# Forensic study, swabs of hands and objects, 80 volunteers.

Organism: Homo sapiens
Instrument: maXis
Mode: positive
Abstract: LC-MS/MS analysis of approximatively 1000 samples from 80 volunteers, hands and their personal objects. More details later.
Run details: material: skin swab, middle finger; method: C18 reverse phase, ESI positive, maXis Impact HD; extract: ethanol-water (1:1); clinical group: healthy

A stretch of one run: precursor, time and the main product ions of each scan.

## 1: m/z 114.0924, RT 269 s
-----
114.0917 / 100
96.0805 / 13
87.0776 / 12
87.0980 / 12
80.0611 / 11
-----

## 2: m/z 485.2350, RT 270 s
-----
485.2372 / 100
227.1340 / 13
483.2494 / 11
175.1285 / 9
203.1883 / 8
413.1516 / 7
483.3545 / 7
183.0993 / 7
209.1236 / 7
357.2369 / 7
466.8336 / 7
179.0840 / 7
299.1786 / 6
337.2468 / 6
473.2942 / 6
141.0868 / 6
177.1156 / 6
99.0412 / 6
383.2275 / 6
184.0932 / 6
203.1062 / 6
297.1467 / 6
427.2422 / 6
302.0393 / 6
127.0869 / 6
187.1129 / 6
257.1042 / 6
267.1599 / 6
-----

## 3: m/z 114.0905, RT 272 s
-----
114.0930 / 100
83.0098 / 15
77.0377 / 12
96.0783 / 8
-----

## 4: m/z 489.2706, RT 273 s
-----
471.2551 / 100
227.1237 / 85
283.1529 / 85
453.2453 / 78
109.1007 / 78
301.1630 / 74
191.1048 / 71
321.1682 / 69
487.2932 / 61
329.1689 / 55
228.1303 / 54
487.2514 / 48
443.1823 / 45
245.1348 / 43
472.2815 / 41
145.0526 / 39
451.3254 / 39
318.2571 / 38
185.1247 / 38
118.0475 / 37
125.0959 / 37
143.1079 / 36
183.1367 / 36
129.0687 / 36
189.1100 / 36
217.0814 / 36
86.0657 / 35
181.1327 / 35
-----

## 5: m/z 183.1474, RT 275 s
-----
156.1393 / 100
183.1468 / 71
159.9697 / 68
162.0097 / 52
97.9737 / 43
159.1005 / 42
95.0852 / 38
98.9659 / 37
163.1122 / 37
177.9715 / 37
123.1225 / 36
143.9939 / 35
141.9561 / 32
121.1015 / 30
153.0141 / 28
157.1407 / 26
-----

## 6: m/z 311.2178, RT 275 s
-----
309.1566 / 100
155.1015 / 95
95.0813 / 87
285.1125 / 68
291.1219 / 63
127.1002 / 62
249.1561 / 62
209.0557 / 61
125.0623 / 60
209.1879 / 58
292.2151 / 56
181.1460 / 56
201.1614 / 56
116.0774 / 55
245.1465 / 55
277.2261 / 55
179.1077 / 54
266.1841 / 53
302.6680 / 53
74.9823 / 52
275.1481 / 52
161.0925 / 51
195.1330 / 51
121.0993 / 50
299.0991 / 50
130.9978 / 49
249.1279 / 49
148.1260 / 47
-----

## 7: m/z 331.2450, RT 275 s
-----
295.2211 / 100
313.2388 / 79
329.1996 / 75
312.2125 / 57
159.0779 / 51
277.2052 / 47
264.7363 / 45
257.2186 / 41
167.1039 / 41
203.1134 / 40
145.0502 / 39
293.2076 / 39
109.0675 / 38
139.0773 / 38
126.0937 / 37
133.1016 / 37
205.1337 / 37
233.0702 / 36
125.0979 / 35
315.2392 / 35
113.0926 / 35
95.0871 / 34
97.1020 / 34
199.1561 / 34
256.1994 / 34
149.0628 / 34
169.0943 / 34
223.2251 / 33
-----

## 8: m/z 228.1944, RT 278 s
-----
228.1907 / 100
95.0859 / 64
211.1660 / 64
193.1626 / 57
175.1492 / 48
151.1127 / 48
109.0998 / 47
79.0449 / 35
169.1459 / 34
170.1246 / 33
139.1101 / 33
155.1138 / 33
93.0703 / 32
100.1122 / 32
99.0777 / 31
211.1331 / 31
127.0726 / 30
169.1201 / 30
195.0813 / 30
195.1091 / 30
116.0645 / 29
125.0978 / 29
149.1341 / 29
166.0603 / 29
153.0928 / 28
107.0877 / 28
140.8269 / 28
171.1503 / 28
-----

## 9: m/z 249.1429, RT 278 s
-----
109.1007 / 100
237.1361 / 79
127.1181 / 72
105.0669 / 70
203.1823 / 64
226.1002 / 62
249.1451 / 61
149.0904 / 60
195.0674 / 60
241.0645 / 59
156.9912 / 58
192.1025 / 55
115.1049 / 54
140.1460 / 53
159.1054 / 52
167.1071 / 52
195.1396 / 50
137.9709 / 49
153.0534 / 49
205.0766 / 49
222.1127 / 48
183.0344 / 47
233.1581 / 47
191.1806 / 46
228.0595 / 46
99.0786 / 45
191.1366 / 43
211.0811 / 43
-----

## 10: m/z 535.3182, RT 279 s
-----
535.3158 / 100
533.2996 / 53
195.0980 / 45
199.1056 / 39
479.2976 / 37
533.4728 / 37
147.1091 / 34
132.1195 / 33
333.2000 / 33
463.2685 / 33
443.1737 / 33
89.0585 / 32
245.0344 / 32
177.1020 / 31
278.2132 / 31
121.0993 / 30
419.2242 / 30
263.0988 / 29
380.1741 / 29
303.6716 / 28
487.2159 / 28
164.1013 / 28
474.1629 / 28
221.1259 / 27
418.2292 / 27
279.1556 / 26
102.0629 / 26
189.1083 / 26
-----

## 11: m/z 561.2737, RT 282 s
-----
155.1428 / 100
95.0892 / 12
156.1447 / 10
137.1318 / 9
281.1422 / 7
133.0825 / 7
153.0561 / 7
559.3405 / 5
199.1366 / 5
263.1320 / 5
283.1770 / 5
176.1485 / 5
558.3766 / 5
445.2816 / 5
220.8113 / 5
178.1195 / 4
80.0573 / 4
213.1077 / 4
261.1166 / 4
-----

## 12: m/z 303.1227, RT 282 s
-----
148.9877 / 100
303.1242 / 26
126.0960 / 25
97.0989 / 21
166.9976 / 18
143.1075 / 17
267.1938 / 15
107.0693 / 14
165.9119 / 14
163.0793 / 13
262.0458 / 13
78.0653 / 13
149.9900 / 13
224.8350 / 13
213.1688 / 12
79.0838 / 12
168.9884 / 12
177.0943 / 11
301.2553 / 11
91.9252 / 11
133.1040 / 11
285.1765 / 11
116.0453 / 10
192.0999 / 10
121.0994 / 10
225.1272 / 10
285.2033 / 10
125.0876 / 10
-----
